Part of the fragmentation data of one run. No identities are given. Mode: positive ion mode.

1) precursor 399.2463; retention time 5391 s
# ++++ (over 50%)
199.0700
# +++ (20 to 50%)
299.1575 314.8970 315.8979
# ++ (5 to 20%)
98.9829 101.0586 101.0950 111.0426 129.0529 143.0084 213.0516 312.8814 381.3098
# + (up to 5%)
95.0848 124.9982 195.0963 255.1902 267.1153 313.8830 325.1578

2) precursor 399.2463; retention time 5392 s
# ++++ (over 50%)
299.1124
# ++ (5 to 20%)
199.0101 255.1311 339.1979 381.2475 399.2469
# + (up to 5%)
341.0804

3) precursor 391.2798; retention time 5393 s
# ++++ (over 50%)
148.9560 279.1344
# +++ (20 to 50%)
113.1037 260.9850
# ++ (5 to 20%)
167.0096 373.2328
# + (up to 5%)
331.1528 333.1443

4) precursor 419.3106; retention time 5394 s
# ++++ (over 50%)
149.0212
# +++ (20 to 50%)
135.0785 360.8334
# ++ (5 to 20%)
95.0846 123.0797 123.1149 207.9362 207.9680 222.9724 275.9672 318.9642 359.0442 361.1676 401.2465
# + (up to 5%)
109.0998 142.8714 161.9473 174.2099 181.0088 263.1900 271.0630

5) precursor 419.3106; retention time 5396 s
# ++++ (over 50%)
275.0397
# +++ (20 to 50%)
127.0005 293.0616 401.2859
# ++ (5 to 20%)
85.1151 148.9546 359.1027 361.1732 402.2222
# + (up to 5%)
260.8323 303.0828 316.9986 335.0881 348.9667 349.7025 360.1940 362.2865 375.2577 376.3346 377.0975 378.1325 384.2816

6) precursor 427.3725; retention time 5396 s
# ++++ (over 50%)
111.0425 129.0528
# +++ (20 to 50%)
101.0584
# ++ (5 to 20%)
185.1141 269.2091 312.9163 353.1898
# + (up to 5%)
95.0840 137.1051 139.1102 147.0637 181.0816 203.1242 205.9610 223.0918 234.1081 295.1474 300.9474 301.1419 308.9166 324.3241 367.2098

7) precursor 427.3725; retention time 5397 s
# ++++ (over 50%)
269.1304
# +++ (20 to 50%)
287.1472
# ++ (5 to 20%)
111.0710 128.9448 315.1861 367.0741 409.2568 410.2229
# + (up to 5%)
185.0512 368.1532 369.0348

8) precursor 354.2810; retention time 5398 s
# ++++ (over 50%)
103.0342 175.1065 337.1965
# +++ (20 to 50%)
336.2054
# ++ (5 to 20%)
267.0078 294.1794 295.1204 296.1619 318.1702
# + (up to 5%)
118.0561 157.9900 222.1223 258.1526 266.1833 282.1748 283.2087 298.2662 308.1395 311.1375 312.0560

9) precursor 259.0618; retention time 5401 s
# ++++ (over 50%)
216.9837 241.2065
# +++ (20 to 50%)
199.1352 242.1123
# ++ (5 to 20%)
90.1134 156.9386 159.0570 160.1660 174.1527 180.8500 183.1373 197.0849 199.9552 201.1153 213.2209 216.0451 240.1120
# + (up to 5%)
147.0861 161.1070 171.1829 231.7943 242.8043

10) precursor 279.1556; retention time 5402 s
# ++++ (over 50%)
149.0213 219.0365
# +++ (20 to 50%)
121.0994 218.9055 261.2159
# ++ (5 to 20%)
95.0843 109.1001 111.0788 116.9664 123.0787 201.0449 205.9664 206.9696 207.9721 223.9750 233.1120 236.9995 243.2075 261.1582

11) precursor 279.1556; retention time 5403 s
# ++++ (over 50%)
205.1364 261.2112
# +++ (20 to 50%)
139.0692 149.0109 163.1745 219.2556 221.2096 233.1931 243.3031
# ++ (5 to 20%)
161.1108 165.2132 167.2087 179.1501 193.9458 195.0981 207.1971 209.1977 235.1490 237.0896 238.1472 251.1221 262.1017

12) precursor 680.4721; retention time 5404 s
# ++++ (over 50%)
662.4869 663.5103
# +++ (20 to 50%)
619.9598 622.2646 624.5662
# ++ (5 to 20%)
299.0788 362.1568 424.2189 444.3542 517.2993 545.5356 550.5677 595.1889 603.4551 606.6328 621.1738 623.1699 628.8193 634.6037 636.4024 648.4360 650.3332

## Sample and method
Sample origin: Homo sapiens
Instrument: LTQ Orbitrap Velos
Study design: Human Calu-3 lung cells were infected with pandemic H1N1 influenza virus (Cal04) or mock-infected, and lipids were profiled over a time course. Five biological replicates per condition and time point were collected.
Preparation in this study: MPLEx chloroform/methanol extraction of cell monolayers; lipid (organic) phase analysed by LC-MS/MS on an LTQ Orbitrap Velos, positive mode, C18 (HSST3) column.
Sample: time: 0 h; material: cultured lung cells, lipid extract; strain: Calu-3; method: lipidomics LC-MS/MS, positive mode, C18 column, LTQ Orbitrap Velos; treatment: pandemic H1N1 influenza virus (Cal04); extract: MPLEx chloroform/methanol, organic phase (lipids)
Dataset: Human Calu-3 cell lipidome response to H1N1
